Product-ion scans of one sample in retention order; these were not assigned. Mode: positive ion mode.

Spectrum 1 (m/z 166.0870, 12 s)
(109.0762;1.000), (95.0611;0.283), (96.0699;0.255),
(84.9603;0.142), (124.0853;0.118), (126.1004;0.061),
(119.0187;0.058), (97.0742;0.056), (137.0276;0.050),
(82.0659;0.040), (68.0539;0.037), (101.0106;0.035),
(81.0581;0.032), (105.0043;0.031), (135.0515;0.030)

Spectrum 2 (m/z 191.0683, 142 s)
(138.0662;1.000), (123.0424;0.296), (110.0719;0.207),
(83.0628;0.111), (162.0645;0.069), (107.0485;0.056),
(146.0603;0.054)

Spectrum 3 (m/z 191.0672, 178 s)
(138.0657;1.000), (123.0430;0.171), (110.0710;0.117),
(83.0614;0.114), (135.0437;0.069), (81.0707;0.052)

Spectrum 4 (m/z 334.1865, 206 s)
(149.0589;1.000), (105.0339;0.312), (150.0630;0.142),
(123.0813;0.095), (110.0688;0.038), (101.0576;0.029),
(106.0371;0.029)

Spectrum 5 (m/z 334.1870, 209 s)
(149.0586;1.000), (105.0345;0.280), (150.0618;0.108),
(195.0887;0.049), (107.0407;0.032)

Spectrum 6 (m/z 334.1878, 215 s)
(149.0597;1.000), (105.0337;0.302), (150.0622;0.126),
(195.0852;0.055), (106.0365;0.050), (271.0919;0.047),
(151.0653;0.047), (138.0623;0.044), (279.1163;0.031)

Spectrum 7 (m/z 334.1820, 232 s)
(149.0597;1.000), (105.0338;0.254), (150.0636;0.103),
(123.0816;0.054), (137.0568;0.040), (169.0844;0.033),
(97.0654;0.030), (287.0839;0.029)

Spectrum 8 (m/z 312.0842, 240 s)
(156.0763;1.000), (149.0585;0.520), (156.0108;0.414),
(108.0451;0.278), (105.0337;0.274), (154.0596;0.098),
(92.0505;0.084), (155.0676;0.084), (245.1010;0.071),
(141.0527;0.065), (218.0220;0.057), (195.0864;0.057),
(173.0572;0.053), (312.0826;0.041), (110.0580;0.038),
(96.0409;0.035)

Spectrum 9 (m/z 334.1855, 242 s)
(149.0594;1.000), (105.0329;0.315), (150.0629;0.138),
(195.0870;0.041)

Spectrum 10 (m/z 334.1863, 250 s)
(149.0592;1.000), (105.0330;0.225), (150.0634;0.146),
(85.0311;0.086), (99.0444;0.050), (123.0786;0.042),
(195.0866;0.039), (106.0359;0.039), (97.0662;0.034)

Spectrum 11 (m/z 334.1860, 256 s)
(149.0592;1.000), (105.0341;0.231), (150.0623;0.144),
(97.0666;0.091), (101.0616;0.042), (123.0788;0.042),
(277.1421;0.039), (113.0584;0.034), (169.0840;0.030),
(123.0435;0.027), (203.1035;0.023), (93.0730;0.023)

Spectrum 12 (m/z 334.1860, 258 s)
(149.0591;1.000), (105.0333;0.373), (131.0697;0.102),
(109.0641;0.084), (150.0612;0.072), (139.0731;0.066),
(97.0640;0.066), (111.0811;0.054), (101.0600;0.047),
(123.0796;0.043), (79.0555;0.043), (331.2169;0.036)

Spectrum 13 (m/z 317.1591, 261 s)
(149.0592;1.000), (105.0340;0.179), (150.0620;0.120),
(123.0823;0.085), (81.0700;0.045), (137.0944;0.045),
(165.0912;0.036)

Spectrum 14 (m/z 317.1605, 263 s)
(149.0591;1.000), (105.0345;0.559), (123.0835;0.195),
(101.0609;0.130), (150.0634;0.099), (109.0618;0.053),
(163.1130;0.052), (113.0648;0.051), (99.0477;0.049)

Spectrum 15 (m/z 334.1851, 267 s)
(149.0589;1.000), (105.0332;0.411), (150.0634;0.128),
(109.0643;0.051), (123.0830;0.051), (125.0596;0.044),
(97.0643;0.035), (81.0700;0.033), (131.0686;0.031)

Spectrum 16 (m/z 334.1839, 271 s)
(149.0587;1.000), (105.0329;0.269), (150.0637;0.178),
(97.0651;0.059), (131.0719;0.054), (135.0776;0.049),
(123.0801;0.044), (121.1018;0.039), (133.1040;0.034)

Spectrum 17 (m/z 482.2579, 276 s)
(195.0879;1.000), (223.0927;0.150), (209.0757;0.127),
(123.0415;0.106), (211.0937;0.073), (196.0886;0.067),
(265.1035;0.066), (97.0640;0.064), (131.0711;0.062),
(237.1105;0.062), (127.0773;0.054), (136.0529;0.053),
(197.0812;0.053), (185.0461;0.053)

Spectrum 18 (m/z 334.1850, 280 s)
(149.0591;1.000), (105.0335;0.212), (150.0621;0.071),
(169.0889;0.069), (123.0780;0.061), (121.1006;0.039),
(97.0670;0.037), (223.0961;0.037), (115.0767;0.033),
(110.0711;0.032), (109.0634;0.030), (106.0378;0.030)

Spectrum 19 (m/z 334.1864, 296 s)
(149.0595;1.000), (105.0343;0.287), (150.0633;0.215),
(123.0811;0.100), (111.0456;0.090), (113.0622;0.078),
(163.0716;0.047), (151.0639;0.046), (97.0639;0.043),
(115.0723;0.043)

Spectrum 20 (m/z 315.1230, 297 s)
(149.0600;1.000), (105.0336;0.432), (123.0817;0.115),
(150.0634;0.089), (111.0426;0.081), (121.0635;0.056),
(195.0874;0.048), (157.0188;0.047), (106.0396;0.047),
(107.0847;0.045), (211.1356;0.041), (125.0584;0.039)

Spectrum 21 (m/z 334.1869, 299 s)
(149.0593;1.000), (105.0336;0.284), (150.0622;0.223),
(279.1202;0.047)

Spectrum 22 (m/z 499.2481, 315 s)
(195.0868;1.000), (123.0421;0.227), (137.0561;0.162),
(255.1203;0.161), (237.1066;0.144), (369.1842;0.121),
(209.0753;0.100), (223.0941;0.100), (165.0525;0.094),
(123.0780;0.090), (196.0904;0.084), (499.2447;0.081),
(181.0826;0.079), (497.2339;0.078), (295.1468;0.074),
(179.0670;0.068), (251.1248;0.066), (97.0642;0.061)

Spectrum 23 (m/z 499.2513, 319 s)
(195.0876;1.000), (123.0427;0.146), (181.0856;0.141),
(255.1179;0.135), (251.1219;0.115), (123.0808;0.113),
(165.0510;0.108), (309.1648;0.097), (235.1287;0.094),
(237.1075;0.094), (196.0870;0.089), (138.0648;0.087),
(267.1160;0.076), (137.0981;0.071), (137.0565;0.069),
(295.1562;0.067), (197.0840;0.066), (311.1447;0.064)

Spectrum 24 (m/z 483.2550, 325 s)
(195.0885;1.000), (123.0404;0.170), (181.0846;0.112),
(481.2329;0.093), (138.0636;0.091), (165.0517;0.088),
(196.0896;0.088), (209.0778;0.083), (265.1051;0.081),
(237.1062;0.079), (281.1338;0.064), (97.0667;0.064),
(221.1172;0.063), (163.0746;0.060), (137.0581;0.060),
(179.1062;0.058), (193.0809;0.055), (123.0754;0.055)

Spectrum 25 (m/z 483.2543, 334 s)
(195.0872;1.000), (123.0403;0.221), (181.0856;0.184),
(237.1113;0.145), (196.0919;0.144), (223.0922;0.136),
(197.0789;0.125), (209.0746;0.108), (137.0586;0.104),
(164.0833;0.101), (177.0861;0.095), (207.0980;0.093),
(138.0654;0.089), (139.0746;0.075), (179.0661;0.073),
(121.0626;0.071), (481.2529;0.071), (237.0736;0.067)

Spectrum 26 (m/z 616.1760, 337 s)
(616.1766;1.000), (557.1627;0.305), (195.0875;0.294),
(558.1642;0.107), (123.0415;0.079), (614.1763;0.077),
(181.0860;0.060), (540.0031;0.046), (237.1109;0.044),
(477.9925;0.042), (197.0824;0.041), (559.1680;0.040),
(179.1035;0.033), (455.9858;0.031), (137.0571;0.030),
(196.0870;0.030), (193.0829;0.029), (353.1549;0.026)

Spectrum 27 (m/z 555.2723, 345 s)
(195.0876;1.000), (196.0886;0.138), (123.0414;0.121),
(209.0770;0.085), (181.0839;0.076), (267.1187;0.063),
(311.1443;0.054), (197.0774;0.047), (137.0563;0.045),
(249.1071;0.045), (279.1183;0.043), (237.1098;0.043),
(255.1189;0.042), (425.2186;0.038), (177.0854;0.038),
(163.0733;0.037), (239.1229;0.037), (313.1631;0.033)

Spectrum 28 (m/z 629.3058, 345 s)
(195.0875;1.000), (196.0909;0.141), (123.0408;0.114),
(137.0586;0.095), (181.0815;0.088), (237.1086;0.086),
(255.1194;0.072), (309.1665;0.067), (209.0782;0.063),
(223.0941;0.059), (113.0612;0.055), (197.0758;0.051),
(313.1599;0.049), (138.0658;0.048), (253.1096;0.047),
(177.0893;0.047), (267.1190;0.044), (211.0959;0.043)

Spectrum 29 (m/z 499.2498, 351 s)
(195.0881;1.000), (123.0416;0.264), (181.0830;0.235),
(179.1052;0.130), (223.0949;0.119), (197.0778;0.106),
(97.0650;0.098), (179.0664;0.095), (255.1199;0.095),
(209.0766;0.085), (177.0888;0.080), (237.1108;0.080),
(295.1490;0.080), (165.0513;0.078), (293.1317;0.077),
(151.0739;0.072), (196.0917;0.072), (253.1402;0.068)

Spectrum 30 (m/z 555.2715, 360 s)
(195.0872;1.000), (123.0421;0.145), (196.0901;0.131),
(137.0560;0.114), (181.0850;0.074), (295.1531;0.061),
(235.1312;0.057), (209.0765;0.056), (179.1037;0.056),
(193.0837;0.052), (123.0794;0.050), (223.0923;0.044),
(251.1232;0.044), (237.1066;0.041), (121.0635;0.040),
(239.0886;0.040), (311.1460;0.035), (239.1283;0.035)

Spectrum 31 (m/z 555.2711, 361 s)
(195.0874;1.000), (196.0907;0.112), (181.0838;0.104),
(123.0430;0.099), (255.1217;0.055), (137.0582;0.054),
(193.0811;0.053), (138.0606;0.052), (237.1084;0.050),
(123.0796;0.048), (177.0893;0.043), (427.2279;0.043),
(251.1202;0.042), (297.1329;0.036), (139.0759;0.034),
(367.1686;0.034), (251.0910;0.034), (267.1192;0.033)

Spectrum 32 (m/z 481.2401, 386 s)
(195.0879;1.000), (137.0597;0.132), (235.1287;0.115),
(115.0739;0.112), (181.0849;0.106), (196.0889;0.106),
(237.1056;0.102), (97.0660;0.095), (151.0748;0.091),
(267.1219;0.086), (123.0410;0.085), (197.0794;0.082),
(295.1547;0.082), (193.0882;0.082), (165.0860;0.081),
(235.0933;0.080), (251.1250;0.080), (123.0799;0.077)

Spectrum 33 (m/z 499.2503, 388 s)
(184.0729;1.000), (195.0874;0.595), (496.3362;0.177),
(104.1074;0.152), (123.0419;0.111), (497.3398;0.093),
(123.0798;0.083), (181.0841;0.081), (196.0906;0.073),
(138.0623;0.071), (185.0774;0.067), (223.0941;0.063),
(124.9994;0.061), (239.1247;0.050), (121.0619;0.048),
(479.3320;0.046), (258.1135;0.044), (86.0965;0.044)

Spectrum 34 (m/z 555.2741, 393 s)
(195.0873;1.000), (123.0417;0.184), (196.0900;0.120),
(311.1439;0.098), (181.0829;0.090), (251.1249;0.073),
(137.0562;0.071), (255.1167;0.053), (337.1064;0.053),
(295.1420;0.052), (183.1011;0.041), (183.0615;0.040),
(197.0771;0.038), (153.0506;0.037), (165.0523;0.037),
(237.1069;0.037), (121.0617;0.036), (209.0807;0.036)

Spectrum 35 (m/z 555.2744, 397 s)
(195.0877;1.000), (123.0418;0.130), (137.0567;0.110),
(251.1241;0.093), (181.0819;0.092), (209.0773;0.091),
(223.0920;0.091), (196.0884;0.088), (267.1204;0.083),
(197.0777;0.078), (237.1092;0.072), (97.0650;0.066),
(239.1181;0.059), (255.1169;0.059), (311.1465;0.055),
(251.0839;0.054), (293.1352;0.052), (123.0792;0.051)

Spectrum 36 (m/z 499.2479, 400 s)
(195.0870;1.000), (184.0740;0.413), (104.1076;0.185),
(123.0399;0.172), (196.0891;0.158), (255.1191;0.156),
(197.0776;0.135), (181.0823;0.133), (123.0819;0.132),
(209.0776;0.121), (251.1274;0.110), (223.0963;0.103),
(97.0661;0.097), (179.1020;0.092), (183.0630;0.091),
(253.1396;0.091), (369.1890;0.090), (137.0556;0.085)

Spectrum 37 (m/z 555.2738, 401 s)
(195.0866;1.000), (237.1096;0.103), (123.0412;0.101),
(196.0923;0.084), (255.1228;0.082), (181.0821;0.076),
(197.0776;0.066), (267.1192;0.060), (555.2731;0.053),
(295.1479;0.050), (209.0796;0.049), (193.0816;0.048),
(179.0675;0.047), (223.0928;0.046), (139.0747;0.045),
(283.1179;0.045), (295.1163;0.044), (138.0657;0.039)

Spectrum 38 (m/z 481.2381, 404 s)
(195.0864;1.000), (221.1143;0.121), (123.0414;0.099),
(237.1114;0.097), (209.0789;0.094), (251.1260;0.094),
(223.0904;0.091), (113.0590;0.083), (123.0795;0.081),
(267.1147;0.081), (109.1005;0.072), (138.0677;0.072),
(179.0650;0.072), (121.0604;0.071), (137.0572;0.068),
(111.0827;0.065), (177.0901;0.060), (193.0842;0.056)

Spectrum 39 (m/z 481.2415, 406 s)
(195.0873;1.000), (181.0826;0.199), (209.0794;0.135),
(123.0418;0.132), (123.0803;0.126), (138.0676;0.116),
(237.1102;0.107), (124.0382;0.088), (479.2615;0.076),
(279.1209;0.067), (223.0923;0.067), (121.1021;0.063),
(267.1199;0.060), (139.0738;0.057), (193.0870;0.055),
(147.1150;0.053), (196.0887;0.053), (249.1463;0.053)

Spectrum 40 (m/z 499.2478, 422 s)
(195.0864;1.000), (123.0415;0.258), (237.1098;0.174),
(137.0553;0.131), (196.0910;0.104), (138.0655;0.093),
(255.1221;0.091), (313.1613;0.085), (121.0626;0.083),
(223.0947;0.082), (251.1259;0.073), (183.0623;0.072),
(309.1654;0.071), (253.1087;0.067), (123.0809;0.066),
(181.0839;0.065), (197.0781;0.065), (179.0667;0.063)

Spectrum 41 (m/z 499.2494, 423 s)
(195.0875;1.000), (196.0906;0.155), (123.0424;0.134),
(251.0873;0.089), (237.1128;0.081), (499.2562;0.080),
(121.0624;0.066), (177.0885;0.063), (311.1436;0.056),
(253.1032;0.053), (179.0688;0.052), (253.1363;0.052),
(165.0524;0.048), (138.0641;0.047), (139.0741;0.047),
(166.0932;0.046), (147.0783;0.045), (297.1377;0.044)

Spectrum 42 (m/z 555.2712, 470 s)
(195.0869;1.000), (123.0413;0.203), (181.0837;0.134),
(295.1498;0.118), (196.0900;0.117), (179.1033;0.114),
(237.1094;0.095), (138.0638;0.092), (223.0935;0.090),
(253.1047;0.086), (209.0768;0.081), (295.1144;0.081),
(239.1237;0.070), (267.1198;0.060), (309.1670;0.059),
(139.0746;0.058), (307.1544;0.058), (325.1574;0.058)

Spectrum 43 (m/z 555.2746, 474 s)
(195.0880;1.000), (123.0415;0.214), (237.1091;0.139),
(196.0912;0.138), (181.0797;0.112), (123.0798;0.111),
(209.0784;0.110), (179.1052;0.095), (311.1465;0.092),
(255.1184;0.084), (251.1261;0.083), (295.1524;0.080),
(253.1052;0.077), (138.0659;0.074), (221.1106;0.074),
(137.0569;0.071), (295.1177;0.068), (553.2929;0.068)

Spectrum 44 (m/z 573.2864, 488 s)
(195.0878;1.000), (123.0420;0.588), (137.0569;0.344),
(181.0848;0.298), (209.0780;0.239), (255.1175;0.223),
(197.0761;0.198), (237.1090;0.193), (196.0940;0.188),
(269.1380;0.174), (311.1427;0.157), (573.2886;0.147),
(179.0659;0.140), (253.1428;0.136), (329.1571;0.135),
(109.1016;0.130), (295.1427;0.130), (327.1405;0.120)

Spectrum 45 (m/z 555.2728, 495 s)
(195.0879;1.000), (123.0412;0.177), (137.0568;0.165),
(181.0832;0.153), (237.1140;0.146), (209.0785;0.145),
(223.0921;0.132), (253.1064;0.111), (99.0451;0.104),
(179.0679;0.103), (311.1439;0.094), (365.1926;0.086),
(267.1205;0.080), (197.0779;0.077), (295.1518;0.077),
(255.1217;0.076), (179.1038;0.070), (253.1402;0.070)

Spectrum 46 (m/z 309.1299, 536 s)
(309.1298;1.000), (123.0403;0.909), (307.1532;0.792),
(123.0814;0.734), (179.0678;0.734), (121.0625;0.602),
(237.1069;0.593), (307.1191;0.560), (109.1006;0.469),
(153.0539;0.427), (60.0466;0.423), (135.0813;0.419),
(189.9793;0.411), (81.0741;0.407), (130.1208;0.403),
(249.1077;0.403), (179.0993;0.374), (193.0800;0.365)

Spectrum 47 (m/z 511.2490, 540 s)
(195.0880;1.000), (123.0415;0.434), (267.1198;0.243),
(137.0570;0.208), (181.0832;0.197), (209.0796;0.191),
(193.0830;0.162), (237.1099;0.161), (196.0895;0.146),
(197.0793;0.122), (121.0622;0.113), (283.1159;0.106),
(123.0786;0.106), (139.0752;0.103), (251.0880;0.103),
(223.0962;0.101), (207.0982;0.095), (137.0975;0.093)

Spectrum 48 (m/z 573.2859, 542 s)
(195.0884;1.000), (123.0411;0.658), (137.0576;0.491),
(181.0822;0.376), (197.0779;0.354), (329.1558;0.352),
(255.1192;0.317), (237.1104;0.312), (121.0631;0.271),
(223.0944;0.206), (209.0797;0.201), (253.1018;0.199),
(293.1351;0.193), (179.0683;0.191), (138.0649;0.183),
(571.3073;0.172), (311.1482;0.157), (253.1391;0.154)

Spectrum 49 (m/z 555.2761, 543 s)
(195.0881;1.000), (123.0414;0.400), (181.0828;0.292),
(209.0777;0.171), (137.0579;0.162), (179.0667;0.157),
(251.1227;0.139), (295.1495;0.123), (295.1137;0.121),
(197.0800;0.119), (223.0938;0.117), (309.1649;0.112),
(253.1374;0.107), (255.1176;0.104), (237.1090;0.096),
(123.0800;0.094), (177.0871;0.091), (211.0927;0.089)

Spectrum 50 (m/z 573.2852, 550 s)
(195.0889;1.000), (123.0420;0.721), (181.0823;0.581),
(137.0575;0.500), (329.1540;0.327), (255.1197;0.315),
(197.0763;0.274), (209.0762;0.224), (571.4694;0.208),
(267.1190;0.198), (325.1622;0.189), (193.0828;0.182),
(211.0939;0.182), (179.1042;0.174), (311.1462;0.162),
(253.1402;0.160), (313.1625;0.148), (237.1113;0.143)

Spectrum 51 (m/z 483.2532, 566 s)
(195.0877;1.000), (123.0417;0.722), (237.1079;0.377),
(181.0832;0.317), (295.1510;0.262), (121.0629;0.233),
(197.0773;0.218), (209.0793;0.210), (193.0841;0.201),
(253.1367;0.182), (267.1165;0.173), (165.0513;0.163),
(137.0568;0.162), (481.2405;0.158), (223.0943;0.156),
(177.0896;0.145), (297.1312;0.138), (196.0902;0.137)

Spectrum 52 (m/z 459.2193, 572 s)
(123.0420;1.000), (137.0569;0.619), (255.1190;0.511),
(269.1380;0.503), (181.0814;0.481), (195.0883;0.405),
(183.0635;0.356), (165.0538;0.282), (329.1544;0.276),
(197.0767;0.262), (193.0817;0.258), (237.1107;0.254),
(179.0684;0.253), (223.0926;0.212), (138.0652;0.199),
(121.0622;0.178), (253.1035;0.174), (221.1164;0.167)

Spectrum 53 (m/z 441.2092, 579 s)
(123.0414;1.000), (195.0899;0.661), (181.0829;0.440),
(255.1205;0.422), (209.0781;0.373), (237.1118;0.363),
(237.1489;0.313), (137.0570;0.297), (121.0628;0.296),
(251.1255;0.284), (197.0774;0.273), (439.2295;0.257),
(311.1436;0.254), (183.0637;0.246), (165.0522;0.213),
(253.1391;0.209), (179.1049;0.200), (193.0833;0.185)

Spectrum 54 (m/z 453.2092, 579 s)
(195.0876;1.000), (123.0418;0.593), (209.0780;0.486),
(223.0941;0.386), (181.0833;0.331), (137.0590;0.318),
(193.0817;0.314), (267.1169;0.296), (235.1302;0.231),
(237.1098;0.182), (451.2268;0.181), (121.0639;0.168),
(163.0728;0.163), (325.1639;0.159), (323.1496;0.151),
(207.0966;0.148), (221.1165;0.138), (137.1303;0.135)

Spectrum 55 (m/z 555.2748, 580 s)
(195.0878;1.000), (123.0418;0.486), (137.0576;0.196),
(237.1103;0.172), (181.0828;0.168), (209.0773;0.142),
(267.1191;0.138), (196.0920;0.128), (311.1470;0.125),
(197.0784;0.119), (121.0619;0.112), (179.0674;0.112),
(253.1053;0.104), (193.0819;0.103), (295.1474;0.098),
(255.1196;0.093), (295.1245;0.088), (283.1159;0.087)

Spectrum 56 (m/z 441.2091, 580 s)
(123.0414;1.000), (195.0910;0.561), (181.0838;0.502),
(121.0627;0.412), (255.1198;0.349), (137.0570;0.348),
(237.1097;0.317), (237.1474;0.268), (193.0824;0.262),
(209.0772;0.239), (251.1250;0.227), (165.0529;0.203),
(179.0693;0.175), (183.0601;0.175), (267.1190;0.175),
(197.0799;0.173), (439.2310;0.170), (283.1156;0.161)

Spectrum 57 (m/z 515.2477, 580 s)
(195.0887;1.000), (123.0417;0.677), (181.0832;0.413),
(137.0574;0.363), (255.1200;0.333), (197.0794;0.289),
(459.4179;0.256), (237.1107;0.242), (311.1470;0.235),
(251.1295;0.219), (209.0780;0.188), (253.1044;0.162),
(74.0982;0.156), (196.0926;0.153), (193.0834;0.152),
(179.1030;0.149), (269.1346;0.134), (179.0681;0.128)

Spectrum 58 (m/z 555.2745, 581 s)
(195.0880;1.000), (123.0418;0.547), (181.0826;0.355),
(311.1450;0.228), (237.1088;0.212), (197.0767;0.168),
(223.0947;0.145), (193.0814;0.140), (209.0775;0.135),
(267.1208;0.133), (137.0569;0.132), (253.1046;0.120),
(251.1243;0.114), (183.0601;0.092), (295.1507;0.089),
(309.1323;0.089), (255.1205;0.088), (196.0883;0.087)

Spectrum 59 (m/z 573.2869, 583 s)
(195.0888;1.000), (123.0417;0.618), (181.0827;0.392),
(197.0785;0.355), (329.1591;0.355), (571.4674;0.350),
(137.0571;0.340), (237.1088;0.324), (193.0826;0.272),
(255.1198;0.255), (295.1497;0.211), (183.0614;0.202),
(211.0933;0.202), (311.1486;0.179), (573.2914;0.172),
(209.0773;0.171), (313.1619;0.167), (235.1295;0.159)

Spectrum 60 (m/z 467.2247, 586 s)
(195.0876;1.000), (123.0413;0.392), (209.0769;0.370),
(235.1292;0.239), (181.0833;0.230), (193.0837;0.227),
(163.0728;0.225), (237.1104;0.209), (223.0954;0.207),
(279.1201;0.197), (137.0570;0.189), (179.0670;0.183),
(281.1344;0.183), (121.0618;0.174), (251.1254;0.163),
(265.1028;0.154), (267.1201;0.144), (465.2762;0.140)

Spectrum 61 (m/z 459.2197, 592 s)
(123.0420;1.000), (137.0569;0.856), (255.1206;0.526),
(183.0627;0.522), (269.1373;0.514), (181.0824;0.459),
(195.0937;0.407), (197.0797;0.370), (179.0689;0.315),
(329.1580;0.287), (253.1029;0.264), (325.1628;0.214),
(267.1203;0.181), (139.0748;0.171), (223.0938;0.161),
(253.1443;0.154), (457.2440;0.152), (237.1101;0.149)

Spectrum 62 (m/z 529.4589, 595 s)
(529.4588;1.000), (195.0881;0.403), (123.0420;0.226),
(137.0576;0.215), (527.4442;0.177), (181.0836;0.134),
(197.0769;0.105), (209.0765;0.096), (237.1093;0.091),
(255.1198;0.083), (121.0617;0.076), (179.0680;0.076),
(211.0929;0.067), (267.1173;0.061), (329.1558;0.061),
(223.0913;0.056), (183.0629;0.056), (193.0832;0.051)

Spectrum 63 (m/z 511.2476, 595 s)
(195.0877;1.000), (123.0418;0.370), (137.0575;0.195),
(267.1219;0.187), (181.0817;0.181), (223.0934;0.151),
(237.1098;0.145), (209.0791;0.143), (121.0614;0.131),
(196.0910;0.126), (251.1247;0.126), (269.1341;0.121),
(193.0845;0.119), (509.2333;0.118), (197.0795;0.116),
(255.1181;0.085), (235.1300;0.083), (179.0665;0.081)

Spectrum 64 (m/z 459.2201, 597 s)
(123.0416;1.000), (137.0573;0.741), (255.1191;0.614),
(197.0778;0.529), (181.0826;0.406), (183.0610;0.375),
(269.1349;0.339), (121.0625;0.331), (165.0524;0.276),
(329.1544;0.272), (195.0930;0.246), (237.1105;0.191),
(253.1399;0.188), (193.0826;0.176), (179.0691;0.168),
(457.2435;0.161), (125.0198;0.153), (155.0696;0.149)

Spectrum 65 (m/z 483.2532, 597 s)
(195.0884;1.000), (123.0412;0.655), (181.0827;0.396),
(237.1086;0.390), (209.0794;0.383), (121.0631;0.345),
(221.1160;0.240), (137.0569;0.227), (295.1528;0.214),
(255.1229;0.212), (179.0699;0.208), (163.0722;0.203),
(183.0618;0.201), (193.0818;0.200), (197.0800;0.184),
(165.0532;0.181), (223.0951;0.175), (179.1032;0.163)

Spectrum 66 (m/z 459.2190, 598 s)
(123.0417;1.000), (137.0564;0.677), (255.1190;0.480),
(183.0618;0.431), (181.0835;0.426), (197.0769;0.424),
(269.1357;0.325), (329.1550;0.308), (195.0966;0.277),
(121.0622;0.215), (165.0529;0.180), (237.1092;0.150),
(123.0814;0.141), (139.0733;0.119), (253.1032;0.119),
(179.0689;0.116), (267.1194;0.106), (271.1163;0.106)

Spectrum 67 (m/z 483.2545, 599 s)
(195.0899;1.000), (123.0420;0.776), (181.0835;0.607),
(237.1098;0.468), (209.0778;0.344), (295.1498;0.329),
(121.0622;0.266), (251.1244;0.258), (183.0621;0.245),
(253.1036;0.245), (163.0701;0.231), (137.0557;0.224),
(235.1297;0.214), (293.1749;0.214), (223.0947;0.207),
(207.0983;0.205), (483.2571;0.202), (239.0896;0.194)

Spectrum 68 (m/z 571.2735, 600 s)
(195.0880;1.000), (123.0415;0.806), (137.0571;0.428),
(181.0824;0.387), (197.0776;0.370), (255.1201;0.307),
(223.0934;0.270), (237.1096;0.262), (179.0668;0.259),
(183.0622;0.258), (209.0767;0.252), (313.1602;0.227),
(267.1189;0.227), (196.0909;0.224), (311.1448;0.209),
(193.0834;0.208), (329.1571;0.207), (251.1244;0.203)

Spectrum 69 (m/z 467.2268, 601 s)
(195.0868;1.000), (123.0423;0.705), (181.0836;0.471),
(209.0775;0.351), (193.0819;0.346), (237.1107;0.343),
(121.0627;0.272), (137.0567;0.261), (251.1237;0.236),
(223.0916;0.215), (221.1138;0.211), (279.1192;0.210),
(467.2232;0.194), (267.1193;0.176), (277.1406;0.171),
(295.1534;0.165), (205.0819;0.163), (163.0732;0.161)

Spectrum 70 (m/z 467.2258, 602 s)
(195.0878;1.000), (123.0423;0.421), (223.0940;0.294),
(181.0848;0.249), (209.0776;0.239), (237.1095;0.237),
(267.1209;0.210), (235.1307;0.198), (193.0867;0.198),
(465.2394;0.172), (163.0730;0.169), (251.1259;0.160),
(295.1545;0.155), (179.0659;0.148), (277.1379;0.132),
(279.1215;0.132), (196.0888;0.125), (465.2093;0.125)

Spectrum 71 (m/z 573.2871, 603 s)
(195.0892;1.000), (123.0419;0.604), (181.0844;0.571),
(137.0565;0.451), (255.1198;0.429), (197.0770;0.423),
(329.1580;0.369), (571.4670;0.262), (223.0942;0.216),
(237.1088;0.209), (295.1511;0.198), (253.1034;0.187),
(179.0675;0.181), (211.0938;0.181), (209.0793;0.177),
(121.0628;0.175), (573.2907;0.175), (193.0831;0.174)

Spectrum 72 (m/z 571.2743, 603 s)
(195.0887;1.000), (123.0411;0.463), (181.0829;0.387),
(197.0782;0.358), (137.0569;0.244), (209.0775;0.231),
(313.1634;0.224), (255.1190;0.214), (329.1570;0.212),
(237.1086;0.210), (253.1048;0.201), (311.1450;0.185),
(267.1191;0.183), (179.0661;0.176), (253.1409;0.165),
(121.0625;0.148), (221.1136;0.146), (569.2941;0.130)

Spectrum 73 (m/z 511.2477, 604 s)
(195.0873;1.000), (123.0422;0.267), (209.0781;0.171),
(137.0576;0.170), (237.1071;0.129), (267.1205;0.125),
(193.0835;0.120), (181.0835;0.112), (251.1248;0.107),
(223.0938;0.106), (311.1453;0.103), (163.0725;0.084),
(197.0807;0.077), (196.0929;0.077), (179.1049;0.075),
(249.1090;0.075), (138.0646;0.072), (177.0883;0.071)

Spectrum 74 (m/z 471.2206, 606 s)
(123.0415;1.000), (181.0823;0.758), (209.0773;0.756),
(195.0897;0.707), (267.1200;0.353), (193.0819;0.325),
(137.0589;0.283), (165.0528;0.256), (469.2360;0.256),
(223.0922;0.243), (183.0612;0.239), (207.0987;0.210),
(237.1071;0.203), (179.1040;0.190), (197.0776;0.178),
(139.0711;0.169), (281.1359;0.167), (471.2233;0.144)

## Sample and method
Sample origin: Rattus sp.
MS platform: maXis
Preparation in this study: C18 reversed-phase UHPLC with Bruker maXis Impact, positive polarity LC-MS/MS.
Extract: dilution 5X
Material: pelvic floor muscle
Title: Rat Pelvic Floor Muscles Test Dataset Upload 2
MassIVE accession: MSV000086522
